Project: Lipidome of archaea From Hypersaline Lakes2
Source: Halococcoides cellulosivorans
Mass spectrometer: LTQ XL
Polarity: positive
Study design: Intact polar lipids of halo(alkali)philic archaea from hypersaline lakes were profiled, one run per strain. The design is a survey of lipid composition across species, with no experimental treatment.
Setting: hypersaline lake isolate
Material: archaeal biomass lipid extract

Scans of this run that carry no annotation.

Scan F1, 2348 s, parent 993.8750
strong (>30%): 993.8655 991.9205 271.0576 961.7644
medium (5-30%): 825.8743 713.4709 745.9741 962.8304 826.9482 975.8566 881.8653 643.3790 959.8008 882.9038 714.5634 976.8419 823.8602 289.1000 746.8578 960.7603 973.8098 457.5379

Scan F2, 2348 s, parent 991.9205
strong (>30%): 823.8347 959.8862 271.0738 879.7949 825.9610 743.8961 973.8569 882.0295 745.9777 975.9694 824.9226
medium (5-30%): 961.8926 527.5558 744.9027 960.8613 974.8140 289.1063 880.8278 457.5070 808.0306 643.5742 805.7963

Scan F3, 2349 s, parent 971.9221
strong (>30%): 953.7277 939.7647 951.7256
medium (5-30%): 952.8942 954.7840 249.1283 937.8047 939.0188 940.7780
weak (<5%): 231.1494 803.7457

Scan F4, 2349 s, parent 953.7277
strong (>30%): 249.0533 655.5068 529.4346
medium (5-30%): 585.5501 599.4913 603.4443 673.4503 231.0851 449.3937 405.4211 217.0976 656.6039 519.4102 586.4662
weak (<5%): 674.4561 406.4496 671.4848 530.3503 653.3457 505.5806 250.0991 604.5038

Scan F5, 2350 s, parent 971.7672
strong (>30%): 951.7900 953.7669 937.7722 939.7877 952.7758 249.0656
medium (5-30%): 938.8486 954.8194 940.9249 231.1350
weak (<5%): 803.5812 453.4131

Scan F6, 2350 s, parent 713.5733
strong (>30%): 527.5621 271.1083 695.4665
medium (5-30%): 601.4764 209.1238 681.4968 528.5329 682.5786 289.0471 696.5578 545.5142
weak (<5%): 602.5219 711.5407 559.5623

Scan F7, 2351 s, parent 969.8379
strong (>30%): 951.7244 937.7383
medium (5-30%): 249.0441 952.7549 938.7864
weak (<5%): 949.6734 801.7159 231.1164 935.7476

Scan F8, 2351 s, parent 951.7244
strong (>30%): 249.0470
medium (5-30%): 603.4384 585.4478 673.4296 405.4807 529.4116 655.4318 653.4774 230.9855 671.5483 305.0967 216.9818 449.4031 571.5115
weak (<5%): 519.5662 505.4708 674.2956 656.5663 586.4089 335.3790 654.7623 599.7293

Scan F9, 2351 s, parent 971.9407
strong (>30%): 953.7138 939.7889 951.7715
medium (5-30%): 952.9131 954.8005 249.0291 937.8203 938.9174 940.8289
weak (<5%): 231.1634 803.7695 217.0382

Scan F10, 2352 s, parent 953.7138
strong (>30%): 249.0849 529.3077
medium (5-30%): 655.4827 585.3095 231.1354 673.4531 599.4269 337.2491 603.4659 407.2719 586.6149
weak (<5%): 217.1014 723.7417 305.1096 449.5306 571.3781 671.6650 530.5103 505.5754 249.9979 519.5734 443.4716

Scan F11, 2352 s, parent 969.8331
strong (>30%): 951.6855 937.7820
medium (5-30%): 249.0962 952.7122 938.7709
weak (<5%): 949.8340 231.0387 935.7607

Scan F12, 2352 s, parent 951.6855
strong (>30%): 249.0305 655.4869
medium (5-30%): 231.0744 603.4636 673.4390 585.4659 529.3381 653.6202 216.9921 671.4988 449.5232 505.5030 599.2811 586.4624
weak (<5%): 305.1814 656.5494 571.3588 597.5952 641.5063 674.4702 435.5002 235.1817

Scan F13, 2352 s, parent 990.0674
strong (>30%): 713.5712
medium (5-30%): 714.5548 959.7910 823.8858 271.0637 743.8224 879.8495 973.8884 643.4788
weak (<5%): 715.5046 289.1344 525.4813 457.4275 957.8528 897.8120 823.1370

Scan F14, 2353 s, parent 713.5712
strong (>30%): 527.4624 271.0753 695.5587
medium (5-30%): 681.5921 209.1248 601.4420 528.6251 696.5637 545.6234 289.1094 363.1348 682.4338
weak (<5%): 711.4971 602.5318 559.6371 619.4826 176.9774 529.4441 465.4712

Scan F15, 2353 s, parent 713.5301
strong (>30%): 527.4893 271.0791 695.5482 681.6057
medium (5-30%): 209.0587 601.6263 528.5793 289.1059 696.6116 682.6885 465.5359 545.4196 602.5777
weak (<5%): 711.4853 559.6998 271.9794

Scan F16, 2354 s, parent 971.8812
strong (>30%): 953.7307 951.7863 939.7755 952.8675
medium (5-30%): 249.0948 954.7109 937.8244 938.9938 940.8334
weak (<5%): 231.1153 803.8553

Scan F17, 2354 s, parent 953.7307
strong (>30%): 249.0571 529.3790
medium (5-30%): 585.4257 655.5812 603.3315 231.1642 673.3840 599.4722 405.4277 217.0723 407.4247 449.4658 674.3726
weak (<5%): 519.6339 653.4774 250.1179 723.7471 406.6909 586.4896 305.0414 571.3322 656.5015

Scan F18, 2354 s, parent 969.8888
strong (>30%): 951.6046 937.7061
medium (5-30%): 952.6934 249.0244 938.7202 949.8098
weak (<5%): 231.0419 935.8586

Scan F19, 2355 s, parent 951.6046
strong (>30%): 249.0269 585.5168
medium (5-30%): 603.4859 405.4960 231.1343 529.4549 673.3977 655.6031 653.5403 671.5063 449.4958 597.4334 217.0985 654.6839 305.1401 656.4797
weak (<5%): 571.5652 387.2935 599.4404 406.4287 586.4986 291.2910

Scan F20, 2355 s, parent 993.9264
strong (>30%): 991.8398
medium (5-30%): 271.1065 713.5692 961.8889 825.8252 643.5125 975.8878 959.8370 962.9255 745.8994 826.8739 960.9814 823.8481 881.8994 714.5505 824.8854 746.9850 976.9377
weak (<5%): 882.8499 975.0676 457.5612 743.7723

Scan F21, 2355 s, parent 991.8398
strong (>30%): 959.7779 823.7625 271.1175 973.8140 879.7746 743.9870 825.9401 824.8089 960.8181
medium (5-30%): 961.8630 745.9421 975.9981 974.8668 745.1056 289.1478 881.8533 880.9160 457.4268 525.5266 805.7970 526.7171 898.0161

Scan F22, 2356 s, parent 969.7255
strong (>30%): 951.7102 937.6752
medium (5-30%): 248.9953 952.8596 938.7120
weak (<5%): 949.5767 673.3608 603.4995 801.6739

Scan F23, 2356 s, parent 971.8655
strong (>30%): 953.8025 951.7351 939.7653 952.8906
medium (5-30%): 937.6643 249.0213 954.8267 938.7996 940.7988
weak (<5%): 230.9470 803.5461

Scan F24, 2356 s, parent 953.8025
strong (>30%): 248.9897 529.3596
medium (5-30%): 231.1300 603.3593 655.5875 585.4556 673.5898 599.4739 405.4818 653.5250 217.0503 449.3866 530.4340
weak (<5%): 505.4675 250.1491 586.4595 604.5858 598.7672 571.4515 671.5351 674.6307 597.4631

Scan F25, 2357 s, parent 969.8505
strong (>30%): 951.6724 937.6788
medium (5-30%): 952.8162 249.0198 938.7800 949.6417
weak (<5%): 935.7717 231.0750 801.7880

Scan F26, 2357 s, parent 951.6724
strong (>30%): 249.1508
medium (5-30%): 655.6090 231.1420 585.4047 673.4981 603.3179 653.4491 529.6103 449.4365 217.0843 671.4835 656.6926 305.2105
weak (<5%): 599.4414 654.6947 559.4143 586.5953 527.2963 597.5143 505.4980

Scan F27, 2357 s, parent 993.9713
strong (>30%): 991.8143
medium (5-30%): 271.0111 713.5862 961.8262 825.8947 643.4977 975.8681 959.8242 714.5993 823.9462 745.8118 962.9124 882.0158 960.7529 826.8105 824.9136
weak (<5%): 973.8129 644.6060 746.8878 976.8953 743.8506 882.9459

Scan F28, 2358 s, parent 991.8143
strong (>30%): 991.8138 823.8228
medium (5-30%): 959.7617 271.0453 973.7454 743.8646 879.8538 824.7827 825.7145 961.8369 457.4124 289.1510 960.8010
weak (<5%): 745.9512 744.8859 975.9355 882.0449 881.0213 974.9835 525.3366 527.4725 805.9598

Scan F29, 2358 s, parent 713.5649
strong (>30%): 527.5667 271.1233 695.5042 681.5150
medium (5-30%): 209.1406 601.5942 528.5295 696.5770 289.0547 363.1713 545.5694 682.5542 602.6115
weak (<5%): 711.5998 559.5689 177.1467 529.6625 697.6137 619.5827

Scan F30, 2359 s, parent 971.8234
strong (>30%): 953.8036 951.7054 952.9022 939.7989 249.0101 937.7476
medium (5-30%): 938.8098 954.7807 940.8824 231.0475
weak (<5%): 803.7693

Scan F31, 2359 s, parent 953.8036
strong (>30%): 249.0173 655.5187 529.3824
medium (5-30%): 585.4526 603.3830 231.1601 673.3814 599.3675 653.5613 449.4865 407.4822 217.0729 604.4189 435.5140
weak (<5%): 674.4391 305.1916 250.0982 387.2414 597.5347 530.3683 505.4680 571.4854

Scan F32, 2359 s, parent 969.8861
strong (>30%): 951.7387 937.7905
medium (5-30%): 952.8069 249.1207 938.8383 949.7291
weak (<5%): 935.7203 231.0627 936.8413

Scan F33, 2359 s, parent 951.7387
strong (>30%): 249.1034
medium (5-30%): 655.4655 603.3114 585.3817 673.4349 529.3331 231.0581 653.4366 337.4047 671.5079 571.4312 304.9986 656.7054 449.5101
weak (<5%): 674.4982 597.4766 217.0069 599.4272 407.4955 604.4209 654.3997 586.5341

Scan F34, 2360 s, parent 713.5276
strong (>30%): 527.4343 270.9815 695.5256 681.5507
medium (5-30%): 209.1183 528.5782 601.5583 696.5660 545.5074 682.5967 289.1056 465.5160
weak (<5%): 363.1861 711.6503 272.0604 602.6567 559.5734 697.6051

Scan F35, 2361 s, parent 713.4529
strong (>30%): 527.5479 695.6136 271.1571 681.5288
medium (5-30%): 601.5620 209.1060 711.5208 289.0191 545.5423
weak (<5%): 559.7125 619.6359 525.6096

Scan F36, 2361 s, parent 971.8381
strong (>30%): 953.7697 951.8044 952.9326 939.8301 937.8037 249.0599 939.0172
medium (5-30%): 954.7053 940.8406 231.1474
weak (<5%): 803.6890 801.6548 217.0505

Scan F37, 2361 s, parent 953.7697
strong (>30%): 249.0547
medium (5-30%): 603.3483 529.3741 585.4288 231.0804 673.4713 655.5505 599.4066 405.4863 653.4625 217.1042 586.4459 604.4673 656.5621 406.9430
weak (<5%): 449.4489 674.6276 250.2220 519.5062 530.4184 571.4171 654.5007

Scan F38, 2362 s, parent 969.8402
strong (>30%): 951.7156 937.7798
medium (5-30%): 952.8046 249.1116 949.6270 938.8155
weak (<5%): 935.7469 936.6851 231.0643 801.7454

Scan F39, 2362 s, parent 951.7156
strong (>30%): 249.0703 585.4793
medium (5-30%): 603.4267 655.4579 653.5530 673.3972 529.4021 231.1530 337.3728 305.1078 671.5521 217.0653 387.2210 597.6257
weak (<5%): 656.5845 641.3576 505.3190 571.5269 519.5615 604.4456 235.1869 291.1330

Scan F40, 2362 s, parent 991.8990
strong (>30%): 713.5237 714.6359 643.4500
medium (5-30%): 270.9950 989.8965 959.8181 823.8981 715.6166 825.9537 961.8062 960.8335 973.8126 743.8708 824.9066 879.7832 644.5458 881.8749 745.9075 744.9493 974.8005 975.9714 880.8423

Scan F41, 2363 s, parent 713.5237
strong (>30%): 527.5473 271.0015 695.5353
medium (5-30%): 681.6040 363.2075 528.5654 209.1335 601.6493 696.4725 682.6840 465.4559 711.4584 529.6197
weak (<5%): 289.0331 602.6065 257.0498 545.6797 693.7017 697.5419 177.0876 683.5616 560.7686

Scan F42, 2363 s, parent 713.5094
strong (>30%): 527.4839 271.0012 695.5253
medium (5-30%): 681.5965 209.1180 528.4447 601.5322 696.5535 602.5291 289.1479 682.6635 363.1547 545.5400
weak (<5%): 465.4482 711.5010 559.6205 529.6122 546.6725

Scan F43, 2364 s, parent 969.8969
strong (>30%): 951.7405 937.6658
medium (5-30%): 952.7256 248.9935 938.8010 950.9333 949.6314 935.7615
weak (<5%): 231.0538 801.7588

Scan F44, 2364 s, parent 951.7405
strong (>30%): 249.0802
medium (5-30%): 655.6134 585.5229 529.4296 673.5051 603.3976 231.0788 653.4904 405.4919 217.0170 597.3788 671.4031 656.6637 586.5563
weak (<5%): 337.3688 305.1074 505.4973 599.5429 449.5509 641.5290 674.5881 435.3568

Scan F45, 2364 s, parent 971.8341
strong (>30%): 953.7300 951.7858 952.7591 939.8026 937.7925 249.0759
medium (5-30%): 938.7969 954.8164 940.8518 231.0591
weak (<5%): 801.7008 803.7250

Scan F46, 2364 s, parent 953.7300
strong (>30%): 249.0717 585.4606
medium (5-30%): 529.3769 603.4882 655.6093 231.1338 653.4742 405.4128 337.4131 599.5612 673.3990 671.4133 407.4358 604.5671 586.5481 449.3728 387.4752 217.0875 530.4245 654.4988
weak (<5%): 571.4926 406.3261

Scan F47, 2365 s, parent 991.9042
strong (>30%): 713.5934 714.6096 643.5237 989.8359
medium (5-30%): 271.0222 823.8935 959.7788 715.5818 743.8563 961.9301 960.8095 973.8477 825.9119 824.7668 644.6129 879.9368 744.9107 881.9617 745.9780 975.9256 880.9301
weak (<5%): 974.8787

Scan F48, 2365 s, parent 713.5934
strong (>30%): 527.5187 713.5987 271.0824 695.5208
medium (5-30%): 528.6331 209.1238 681.6138 601.5566 363.2466 696.5806 602.5285 529.5308 545.4910 289.0702 682.5198 711.6614 272.0858 697.4466 683.5023
weak (<5%): 176.9964 364.1701 559.6116

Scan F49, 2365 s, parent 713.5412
strong (>30%): 527.4526 271.1535 695.5594 681.4376
medium (5-30%): 209.0626 528.4233 601.5591 696.6710 682.5057 289.1397 545.6618 602.6417 465.4967 711.6490
weak (<5%): 559.5394 546.5800 177.0871 466.6610

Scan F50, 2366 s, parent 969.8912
strong (>30%): 951.6009 937.6722
medium (5-30%): 952.7133 249.1652 949.8017 938.7744 935.7920
weak (<5%): 801.6956 231.0776 673.4913

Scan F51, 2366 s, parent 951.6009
strong (>30%): 248.9878
medium (5-30%): 603.4510 673.4753 653.6118 655.6564 585.4647 529.3862 230.9850 217.0972 671.4724 571.5339 674.4937 449.4037 505.5314 656.5289
weak (<5%): 599.3060 435.4973 641.5861 275.2232 654.6697 586.4152 305.1625

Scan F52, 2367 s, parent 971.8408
strong (>30%): 951.7729 953.7560 952.9028 937.7863 939.8005 249.0439
medium (5-30%): 938.8029 954.7514 231.1264 940.8139
weak (<5%): 803.7511 217.0357

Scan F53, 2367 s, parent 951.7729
strong (>30%): 248.9985
medium (5-30%): 585.3538 529.4097 603.4086 655.5156 231.0167 673.5025 653.5905 604.4796 586.5248 305.1440 449.4838
weak (<5%): 671.4487 217.0188 656.4597 335.3451 599.4656 601.4393 519.4653 571.6776 406.4962 505.3989

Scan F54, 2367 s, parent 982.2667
strong (>30%): 945.7066 927.4915 963.7689 965.6297
medium (5-30%): 928.8216 979.9084 969.8747 945.0019 947.7079 964.8511 929.6958 707.8059 751.5930 946.7820 966.6404 803.5500 593.4942 970.8817 826.9511 795.6896 486.4609 353.3000

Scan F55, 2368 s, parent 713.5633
strong (>30%): 527.5163 270.9671 695.5174 681.5952
medium (5-30%): 601.5487 209.0824 528.5750 696.4804 682.6304 289.0945 545.5174
weak (<5%): 602.4924 711.5694 559.6310 272.1607 177.0281 363.2127 619.4857

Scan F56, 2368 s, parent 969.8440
strong (>30%): 951.6130 937.8125
medium (5-30%): 952.7061 249.0414 949.6895 937.1796 938.8358 935.7980
weak (<5%): 230.9813 673.5492

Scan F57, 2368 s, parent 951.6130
strong (>30%): 249.0986
medium (5-30%): 655.4607 585.4237 673.5272 603.4219 231.0418 653.5198 529.3689 671.5777 571.4875 654.7485 337.3779 305.0905 217.1249
weak (<5%): 599.4979 656.3978 674.4563 519.5840 597.4928 641.7318 672.5800 604.5356

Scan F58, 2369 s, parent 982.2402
strong (>30%): 927.7197 963.6211 945.6899 965.9345 928.7222 946.8120
medium (5-30%): 964.7692 979.6766 927.0739 980.4764 974.2461 929.9301 961.9383 529.5580 812.6021 575.6016 947.7439 962.5596 704.7606 550.8950 854.8406 631.9772

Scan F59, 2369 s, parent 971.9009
strong (>30%): 951.8255 953.7725 952.9111 937.7825 939.8381 249.1112
medium (5-30%): 938.8034 954.7338 231.1647 940.8552
weak (<5%): 803.8566 801.7068

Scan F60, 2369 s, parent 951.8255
strong (>30%): 248.9774
medium (5-30%): 585.4103 603.4882 405.3634 230.9976 529.3926 655.5768 653.5023 337.3955 387.4465 673.4937 217.0626 586.6001 530.3652 571.4298
weak (<5%): 449.3920 505.5275 406.4503 654.4951 604.4625 388.4652 656.6880

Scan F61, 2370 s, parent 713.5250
strong (>30%): 527.4859 271.0465 695.5203 681.5463
medium (5-30%): 209.0922 601.5266 528.5449 696.4661 682.5912 545.5586 289.0116 602.6062
weak (<5%): 559.5639 711.5271 546.5168

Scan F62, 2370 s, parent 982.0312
strong (>30%): 927.6567 945.7381 963.2151 963.8777
medium (5-30%): 929.0640 980.1882 965.5505 966.4871 947.9846 946.7834 903.5497 679.4619 397.3738 921.4625 488.4525 929.9555 311.3007 674.3740 953.7876 840.7474
weak (<5%): 309.0439 485.3788

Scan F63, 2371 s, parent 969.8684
strong (>30%): 951.7974 937.7103
medium (5-30%): 249.0776 952.7435 949.7344 950.8442 938.7753 935.7036 936.6867
weak (<5%): 231.0771 801.7062 673.4738
